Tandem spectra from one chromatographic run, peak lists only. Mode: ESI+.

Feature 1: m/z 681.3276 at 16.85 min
420.2314 22
440.2078 24
495.2660 54
496.2678 121
501.2297 22
503.2440 419
504.2476 25
549.2853 369
552.3290 34
575.2644 110
576.2679 23
593.2750 999
607.2916 91
635.2885 76

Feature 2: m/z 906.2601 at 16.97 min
114.0730 48
149.0443 566
167.0550 231
221.0611 42
221.0842 507
225.0426 480
227.0224 94
239.0946 437
268.9779 152
281.0508 285
285.0094 468
299.0614 647
303.0205 52
324.9857 100
341.0175 381
342.9958 82
344.9763 174
355.0691 481
359.0277 999
400.9835 69
418.9952 211
429.0876 49

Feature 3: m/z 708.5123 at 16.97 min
89.0613 74
133.0888 35
383.1490 47
439.2130 334
495.1515 29
495.2768 999
551.3405 370
607.4032 61
708.5089 140

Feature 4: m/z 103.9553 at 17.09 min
58.0653 245
60.0809 999
62.9292 119

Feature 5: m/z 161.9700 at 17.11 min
73.0275 372
104.9546 409
104.9625 406
127.0696 360
132.0808 460
146.0960 999
147.0868 574
147.1041 872

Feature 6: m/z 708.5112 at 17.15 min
89.0606 44
133.0873 26
383.1470 62
439.2102 290
495.1483 22
495.2731 999
551.3369 364
607.3994 58
708.5048 130

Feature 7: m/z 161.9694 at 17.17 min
109.8513 287
120.9513 266
123.0117 265
132.0795 341
146.0957 999
147.1038 679
153.9459 301

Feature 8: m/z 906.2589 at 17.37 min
149.0445 270
167.0548 80
221.0847 224
225.0428 217
239.0946 130
240.0979 66
281.0509 135
285.0091 129
286.0094 60
299.0621 205
300.0635 96
341.0182 108
344.9770 103
355.0674 133
356.0703 109
359.0279 210
360.0273 175
384.7574 68
419.9927 72
525.2208 77
553.2205 999
720.0548 77

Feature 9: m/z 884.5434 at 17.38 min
473.1968 221
474.2057 164
475.2123 40
500.2214 29
501.2265 24
505.2224 33
506.2320 76
517.2242 112
519.2148 29
529.2220 24
530.2316 47
533.2181 444
534.2272 56
545.2180 999
546.2273 91
547.2338 606
573.2094 29
574.2213 69
577.2468 40
591.2265 30
605.2392 532
606.2476 307

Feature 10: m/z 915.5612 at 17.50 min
121.0965 24
134.0591 27
202.0257 38
264.9095 38
475.2160 159
476.2234 175
535.2382 159
536.2387 48
547.2382 308
548.2415 488
549.2517 324
575.2338 69
576.2338 81
577.2478 999
589.8764 43
607.2595 396
608.2644 868
609.2737 521
636.2597 91
637.2695 600

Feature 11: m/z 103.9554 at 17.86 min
58.0649 239
60.0805 999
62.9289 107
64.0769 50

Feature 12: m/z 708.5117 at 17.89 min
383.1468 56
439.2101 297
495.1468 24
495.1881 30
495.2729 999
496.2765 23
497.2795 25
551.3368 357
607.3998 60

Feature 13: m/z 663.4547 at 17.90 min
327.0778 45
383.1405 170
439.2029 567
495.2651 999
551.3273 115

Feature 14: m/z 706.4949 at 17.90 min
383.1469 62
439.2104 312
495.1474 25
495.1881 32
495.2732 999
551.3372 316
607.4001 49

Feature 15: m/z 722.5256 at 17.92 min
89.0607 155
110.1037 38
132.8785 35
133.0875 93
439.2096 320
458.1429 40
495.1870 45
495.2728 999
551.3378 345
607.3947 82

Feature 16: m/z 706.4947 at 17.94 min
383.1467 63
439.2100 312
495.1468 22
495.1880 30
495.2727 999
551.3365 322
607.3995 44

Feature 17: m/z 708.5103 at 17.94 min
383.1470 58
439.2102 284
495.1470 25
495.1883 30
495.2731 999
551.3371 351
607.4003 57

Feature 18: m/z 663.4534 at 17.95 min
327.0777 39
383.1407 175
439.2030 558
495.2653 999
551.3277 117

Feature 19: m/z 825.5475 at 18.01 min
90.8655 47
91.9812 48
96.0108 50
99.1271 50
139.1398 78
162.1282 202
162.9939 82
243.0844 107
321.9665 106
519.2927 999
547.3246 473
709.8048 93
805.9420 92
825.5491 638

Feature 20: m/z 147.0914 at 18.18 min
64.9269 999
105.9534 161
123.9640 104
147.0914 31

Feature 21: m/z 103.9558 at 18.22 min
58.0648 190
60.0804 999
62.9287 870
68.9742 38

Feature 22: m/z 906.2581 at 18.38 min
149.0447 510
167.0556 215
221.0842 417
225.0431 340
225.0656 64
227.0219 136
239.0952 361
268.9779 177
281.0522 242
285.0097 498
299.0620 532
324.9863 82
341.0182 302
344.9761 197
355.0701 405
359.0280 999
418.9966 205
688.1055 77
711.1520 72

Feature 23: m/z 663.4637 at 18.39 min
90.9760 37
183.1533 12
383.1394 46
439.2023 153
495.2650 285
551.3275 38
589.3750 13
663.4634 999

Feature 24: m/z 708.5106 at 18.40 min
256.0389 24
290.3556 21
331.9109 24
383.1477 47
384.1485 45
439.2129 192
440.2160 267
495.2764 522
496.1942 40
496.2797 999
551.3408 109
552.3434 384
608.4072 85

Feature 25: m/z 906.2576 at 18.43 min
115.8642 35
149.0447 526
167.0553 255
221.0844 478
225.0430 470
227.0217 110
239.0949 369
268.9785 126
281.0518 229
285.0099 526
285.2283 48
285.7185 43
299.0617 657
324.9863 111
341.0184 299
342.9963 83
344.9765 157
355.0697 391
359.0280 999
400.9841 61
418.9957 176

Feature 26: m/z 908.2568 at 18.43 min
149.0445 865
167.0550 237
221.0844 652
225.0430 582
227.0209 157
239.0950 489
281.0511 319
285.0094 495
299.0616 706
300.0626 185
301.0603 276
341.0199 268
342.0172 158
343.0122 213
344.9766 185
346.9733 184
355.0695 390
356.0695 237
357.0666 333
359.0283 999
360.0274 459
361.0261 528

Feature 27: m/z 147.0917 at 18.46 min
64.9269 999
105.9534 160
123.9640 101
147.0913 30

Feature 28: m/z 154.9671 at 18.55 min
72.9368 999
90.9474 391
113.9634 175

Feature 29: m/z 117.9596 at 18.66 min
58.0648 999
59.0727 642
59.9299 75
72.9367 22
76.9326 152
94.9431 90

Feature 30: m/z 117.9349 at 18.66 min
58.0648 999
59.0727 640
59.9299 76
76.9326 190
94.9431 102

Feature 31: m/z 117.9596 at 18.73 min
58.0648 999
59.0726 650
59.9299 103
72.9367 22
76.9326 219
94.9431 111

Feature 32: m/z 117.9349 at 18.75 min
58.0649 999
59.0727 638
59.9300 127
72.9368 32
76.9326 277
94.9431 141

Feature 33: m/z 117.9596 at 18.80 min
58.0649 999
59.0727 654
59.9300 112
72.9368 21
76.9327 254
94.9432 136

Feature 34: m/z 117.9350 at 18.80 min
58.0648 999
59.0727 666
59.9299 132
72.9368 32
76.9326 301
94.9431 152

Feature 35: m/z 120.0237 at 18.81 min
55.9341 51
58.0649 125
59.0728 71
59.9301 81
60.9862 115
61.9275 243
62.0632 41
72.9369 115
78.9302 440
78.9967 999
96.9408 270
97.0073 783
120.0234 58

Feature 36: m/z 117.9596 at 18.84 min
58.0648 999
59.0727 668
59.9299 112
72.9368 28
76.9326 271
94.9432 137

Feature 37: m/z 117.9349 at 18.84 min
58.0652 999
59.0730 670
59.9303 139
72.9372 27
76.9331 293
94.9437 151

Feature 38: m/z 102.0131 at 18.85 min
56.9646 999
79.0176 49

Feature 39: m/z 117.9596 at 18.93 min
58.0649 999
59.0727 649
59.9300 103
72.9369 21
76.9327 252
94.9432 120

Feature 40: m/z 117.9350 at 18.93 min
57.9346 24
58.0649 999
59.0727 684
59.9300 119
72.9368 25
76.9327 272
94.9432 139

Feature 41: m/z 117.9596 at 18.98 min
58.0649 999
59.0727 660
59.9300 111
72.9368 21
76.9326 246
94.9432 110

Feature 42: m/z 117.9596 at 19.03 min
58.0649 999
59.0727 691
59.9300 98
72.9368 23
76.9326 241
94.9432 123

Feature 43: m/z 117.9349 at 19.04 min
57.9346 23
58.0649 999
59.0727 665
59.9300 115
72.9368 22
76.9327 250
94.9432 136

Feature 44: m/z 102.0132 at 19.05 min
56.9645 999
58.0649 24
78.9966 37
79.0175 32
97.0072 32

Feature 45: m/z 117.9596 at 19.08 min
58.0652 999
59.0730 651
59.9303 94
72.9372 20
76.9331 208
94.9438 100

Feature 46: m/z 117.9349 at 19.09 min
58.0652 999
59.0730 658
59.9303 112
72.9372 22
76.9331 240
94.9438 116

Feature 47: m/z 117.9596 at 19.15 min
58.0649 999
59.0727 643
59.9300 91
72.9368 20
76.9327 204
94.9433 97

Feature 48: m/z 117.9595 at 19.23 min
58.0648 999
59.0726 665
59.9299 82
72.9367 20
76.9325 180
94.9430 94

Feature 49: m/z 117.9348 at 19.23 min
57.9345 23
58.0648 999
59.0726 673
59.9299 92
76.9325 214
94.9431 114

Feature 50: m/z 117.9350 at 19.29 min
58.0652 999
59.0730 656
59.9303 84
72.9371 24
76.9330 194
94.9437 99

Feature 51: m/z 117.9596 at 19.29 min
58.0652 999
59.0730 664
59.9303 77
76.9330 162
94.9437 81

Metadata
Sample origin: Piper arboreum
Preparation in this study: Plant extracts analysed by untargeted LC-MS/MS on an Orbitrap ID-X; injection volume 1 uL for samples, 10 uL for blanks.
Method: Orbitrap ID-X, LC-MS/MS
Project: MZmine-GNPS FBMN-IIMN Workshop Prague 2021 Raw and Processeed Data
